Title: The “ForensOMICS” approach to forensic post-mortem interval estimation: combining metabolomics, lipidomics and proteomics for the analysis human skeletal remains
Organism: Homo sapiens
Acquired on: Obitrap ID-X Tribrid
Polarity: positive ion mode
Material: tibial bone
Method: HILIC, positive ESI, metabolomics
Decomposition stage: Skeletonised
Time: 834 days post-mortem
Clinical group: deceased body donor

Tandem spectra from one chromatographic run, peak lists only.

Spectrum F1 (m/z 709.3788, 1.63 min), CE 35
peaks <- data.frame(mz_values = c(664.4603, 664.3942, 664.3591, 663.4577, 608.3976, 607.3939, 552.3344, 551.3311, 496.2720, 496.2277, 496.2081, 495.2687, 440.2091, 439.2058, 384.1466, 383.1432, 328.0829, 327.0794),
  intensity_values = c(100, 2, 2, 6, 52, 9, 38, 12, 56, 2, 1, 28, 25, 19, 14, 16, 6, 10))

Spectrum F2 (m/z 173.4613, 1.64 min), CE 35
peaks <- data.frame(mz_values = c(147.9355, 129.1203, 123.9849, 108.9548),
  intensity_values = c(85, 97, 100, 92))

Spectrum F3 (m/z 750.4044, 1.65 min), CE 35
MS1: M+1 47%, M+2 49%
peaks <- data.frame(mz_values = c(750.4048, 734.3754, 709.3790, 693.3470, 663.4539, 653.3170, 487.1794, 471.1522, 439.2003),
  intensity_values = c(25, 2, 100, 8, 2, 1, 2, 1, 1))

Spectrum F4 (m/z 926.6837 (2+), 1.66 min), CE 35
peaks <- data.frame(mz_values = c(1543.7906, 1475.4277, 1140.8977, 800.0024, 486.7895, 485.0825, 477.2150, 469.5560, 367.8409, 338.6639, 291.2161, 287.4981, 284.1548, 256.9592, 233.1743, 173.4614, 156.9822, 155.9128),
  intensity_values = c(7, 7, 7, 7, 6, 6, 6, 6, 6, 7, 6, 6, 5, 7, 8, 100, 5, 6))

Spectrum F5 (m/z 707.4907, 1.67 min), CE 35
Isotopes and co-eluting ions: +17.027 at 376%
peaks <- data.frame(mz_values = c(608.3986, 243.8972, 142.9037, 107.9295),
  intensity_values = c(87, 78, 81, 100))

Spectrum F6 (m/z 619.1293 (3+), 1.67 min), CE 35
peaks <- data.frame(mz_values = c(1108.6189, 1027.0651, 470.9783, 348.0652, 338.1811, 318.8315, 274.0201, 229.7236, 218.9951, 206.8782, 173.4579, 155.2614, 148.8784),
  intensity_values = c(65, 73, 60, 60, 64, 63, 54, 56, 55, 51, 100, 55, 53))

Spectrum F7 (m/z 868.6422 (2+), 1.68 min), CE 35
peaks <- data.frame(mz_values = c(1444.2211, 921.4681, 702.6091, 683.9580, 644.7371, 465.1687, 367.5847, 271.4285, 244.4526, 226.3599, 196.4606, 173.4651, 173.4556, 165.4082, 156.3165, 152.4738),
  intensity_values = c(13, 12, 12, 12, 12, 12, 10, 10, 11, 10, 10, 70, 100, 9, 9, 9))

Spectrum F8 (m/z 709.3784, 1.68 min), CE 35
peaks <- data.frame(mz_values = c(709.3850, 664.4607, 664.3944, 663.4578, 608.3980, 607.3943, 552.3348, 552.2827, 551.3313, 496.2722, 496.2083, 495.2689, 440.2093, 439.2058, 384.1469, 383.1434, 328.0828, 327.0795),
  intensity_values = c(2, 100, 2, 5, 51, 7, 43, 1, 12, 82, 2, 40, 41, 36, 27, 27, 11, 19))

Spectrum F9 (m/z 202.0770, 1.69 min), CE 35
peaks <- data.frame(mz_values = c(202.0768, 195.0938, 173.6184, 173.4601, 160.4806, 147.4160, 147.3694, 147.3597, 147.3487, 147.3395, 126.7187, 105.7806, 97.4161, 90.0925, 79.7028, 56.1540),
  intensity_values = c(100, 4, 3, 7, 3, 3, 5, 5, 5, 6, 3, 3, 3, 3, 3, 3))

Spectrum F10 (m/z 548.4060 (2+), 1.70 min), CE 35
peaks <- data.frame(mz_values = c(1078.7740, 993.7495, 992.7410, 938.9851, 841.9435, 836.9512, 820.7333, 735.1094, 627.7907, 604.8772, 556.0643, 490.6078, 377.1925, 371.6541, 177.1117, 173.4626, 133.0852, 117.0904),
  intensity_values = c(25, 38, 73, 17, 19, 17, 16, 18, 18, 16, 16, 18, 16, 16, 46, 63, 100, 29))

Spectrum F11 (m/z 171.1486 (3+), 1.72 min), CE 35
peaks <- data.frame(mz_values = c(354.1501, 346.6478, 234.0703, 233.0759, 185.9207, 179.9033, 173.4604, 173.1318, 145.1009, 133.5270, 133.1387, 131.0850, 124.0402, 117.0695, 91.0538, 77.9320, 74.9687, 71.9357),
  intensity_values = c(9, 9, 9, 10, 9, 11, 43, 61, 16, 9, 9, 100, 9, 15, 31, 10, 9, 9))

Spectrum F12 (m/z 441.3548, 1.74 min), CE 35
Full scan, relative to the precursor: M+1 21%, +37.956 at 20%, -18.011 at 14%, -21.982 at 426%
peaks <- data.frame(mz_values = c(339.6323, 296.6813, 240.5189, 173.4615, 156.4033, 148.7686, 144.5788, 99.0441, 84.4759, 74.3135, 70.8978, 66.3367),
  intensity_values = c(8, 9, 11, 100, 10, 8, 11, 9, 10, 10, 8, 9))
